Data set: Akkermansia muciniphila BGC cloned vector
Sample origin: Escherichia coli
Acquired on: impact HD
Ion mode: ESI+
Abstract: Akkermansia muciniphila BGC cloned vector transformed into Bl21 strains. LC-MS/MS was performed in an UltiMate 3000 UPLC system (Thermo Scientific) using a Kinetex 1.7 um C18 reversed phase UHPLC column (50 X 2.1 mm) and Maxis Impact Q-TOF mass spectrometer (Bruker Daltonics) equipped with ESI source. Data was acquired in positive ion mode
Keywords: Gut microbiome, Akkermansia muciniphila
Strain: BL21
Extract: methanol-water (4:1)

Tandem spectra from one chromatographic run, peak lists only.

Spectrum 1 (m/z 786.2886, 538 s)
786.288 100
782.783 5
783.036 5
783.280 4
783.540 3
782.537 2
438.283 2
749.757 2
783.784 2
175.136 2
233.174 2
641.434 1
409.267 1
496.330 1
467.308 1
459.968 1
583.394 1
479.311 1
117.091 1
750.272 1
784.039 1
612.412 1
554.372 1
749.513 1
620.411 1
554.871 1
525.346 1
537.357 1
591.392 1
771.532 1
772.038 1
498.994 1
447.294 1
670.963 1
157.124 1
469.304 1

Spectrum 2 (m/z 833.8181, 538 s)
833.820 100
830.563 8
830.815 7
830.317 7
830.065 6
831.079 6
797.543 5
831.317 5
786.299 5
186.123 4
496.831 4
819.559 4
175.135 3
819.307 3
496.330 3
117.090 3
786.535 3
409.273 3
786.803 3
797.300 3
431.276 3
797.041 3
445.947 2
721.992 2
133.087 2
628.752 2
750.272 2
786.040 2
787.040 2
707.469 2
831.565 2
738.996 2
87.043 2
99.080 2
489.326 2
525.355 2

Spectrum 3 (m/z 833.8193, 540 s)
833.819 100
830.563 7
830.321 5
786.535 5
797.542 4
831.563 4
830.068 4
157.123 3
583.394 3
831.075 3
830.818 3
797.302 3
819.306 3
554.366 3
819.053 3
787.033 2
797.042 2
175.134 2
484.659 2
786.789 2
373.237 2
576.385 2
765.500 2
798.048 2
186.124 2
786.292 2
177.118 2
117.094 2
233.174 2
508.667 2
482.304 2
525.346 2
591.388 2
215.147 2
787.542 2
816.058 2

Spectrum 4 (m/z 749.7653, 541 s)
749.766 100
746.509 2
746.262 2
746.758 2
467.309 2
612.415 1
747.020 1
634.423 1
747.259 1
409.268 1
496.328 1
583.391 1
402.261 1
518.345 1
175.133 1
380.244 1
554.375 1
460.300 1
233.177 1
438.292 1
641.437 1
117.091 1
735.504 1
747.905 1
108.086 1
547.362 1
679.461 1
721.490 1
747.705 1
493.337 1
431.278 1
489.324 1
532.359 1
747.509 1

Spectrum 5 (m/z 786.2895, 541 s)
786.289 100
783.289 4
782.791 3
783.037 3
783.785 2
783.533 2
782.534 1
772.025 1
157.125 1
749.770 1
496.335 1
699.476 1
459.965 1
707.469 1
467.309 1
473.977 1
554.376 1
750.022 1
772.275 1
612.922 1
175.133 1
117.092 1
728.494 1
409.274 1
498.660 1
513.012 1
583.895 1
739.266 1
591.390 1
438.791 1
562.373 1
749.516 1
724.748 1
699.986 1
771.777 1

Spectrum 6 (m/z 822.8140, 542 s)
822.813 100
819.562 28
819.812 18
819.306 15
808.555 12
786.292 10
819.048 8
117.092 6
820.062 6
808.302 6
820.305 6
786.543 5
809.071 5
808.804 5
157.105 5
115.075 4
233.176 4
808.058 3
786.039 3
714.478 3
389.252 3
487.328 2
679.453 2
380.242 2
473.978 2
548.354 2
783.310 2
699.987 2
670.456 2
569.879 2
787.036 2
802.046 2
455.297 2
612.916 2
606.397 2
81.032 2

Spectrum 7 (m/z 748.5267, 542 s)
746.259 100
746.515 91
746.012 64
746.762 54
747.018 44
612.417 24
409.271 22
745.509 21
438.287 21
525.350 21
489.325 21
670.455 21
431.281 20
583.394 19
474.314 18
447.293 17
735.254 17
583.897 16
634.431 16
467.309 16
670.953 15
117.091 15
186.125 15
496.336 14
576.383 14
473.983 14
641.440 14
605.404 14
554.369 14
547.364 13
469.315 13
380.246 13
724.502 13

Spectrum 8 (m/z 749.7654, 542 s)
749.766 100
746.512 4
746.262 2
746.766 2
117.092 1
409.272 1
489.324 1
469.312 1
612.418 1
467.309 1
415.939 1
496.340 1
547.365 1
748.098 1
380.245 1
371.239 1
438.289 1
605.407 1
634.426 1
518.338 1
186.123 1
554.372 1
233.174 1
747.900 1
435.292 1
747.261 1
747.010 1
737.508 1
438.795 1
157.105 1
175.135 1
641.438 1
583.391 1

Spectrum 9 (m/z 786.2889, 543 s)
786.289 100
783.038 7
782.788 4
783.278 4
783.536 2
782.533 2
749.763 2
467.310 2
117.090 2
783.878 1
175.134 1
783.791 1
750.517 1
554.372 1
525.352 1
115.078 1
749.513 1
186.124 1
641.944 1
772.520 1
750.009 1
446.289 1
496.336 1
438.289 1
479.317 1
498.656 1
670.953 1
612.913 1
771.780 1
641.450 1
737.506 1
460.291 1
620.914 1
489.323 1
612.411 1
768.279 1

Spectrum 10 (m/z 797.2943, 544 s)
797.294 100
794.038 3
794.283 3
793.788 3
793.538 3
749.767 3
794.790 2
794.540 2
438.280 2
761.018 2
584.396 2
786.541 2
700.480 2
729.490 2
786.041 1
115.077 1
175.134 1
612.404 1
496.340 1
786.295 1
409.267 1
576.388 1
436.287 1
782.786 1
583.895 1
459.965 1
554.370 1
99.081 1
447.297 1
699.477 1
738.502 1
474.309 1
642.427 1
783.038 1
750.516 1

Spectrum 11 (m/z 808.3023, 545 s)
808.302 100
805.039 9
786.537 7
117.091 5
786.030 4
175.132 4
786.280 4
603.410 4
512.672 3
805.305 3
542.022 3
805.549 3
137.108 3
613.417 3
482.301 3
797.048 3
496.332 3
508.666 3
775.525 3
554.362 3
775.032 3
273.187 3
641.438 3
797.531 3
115.076 3
805.804 3
447.287 3
416.282 2
787.039 2
612.421 2
787.546 2
790.796 2
525.348 2
729.001 2
197.113 2
612.912 2

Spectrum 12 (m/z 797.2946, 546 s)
797.295 100
794.043 4
794.297 3
794.535 3
782.788 2
380.245 2
583.391 2
795.551 2
612.922 2
793.790 2
409.270 1
641.938 1
496.325 1
467.311 1
371.242 1
525.852 1
186.126 1
554.371 1
435.955 1
786.294 1
779.283 1
786.532 1
157.121 1
117.091 1
525.351 1
612.415 1
750.008 1
175.134 1
670.457 1
438.291 1
760.765 1
794.924 1
475.307 1
760.521 1
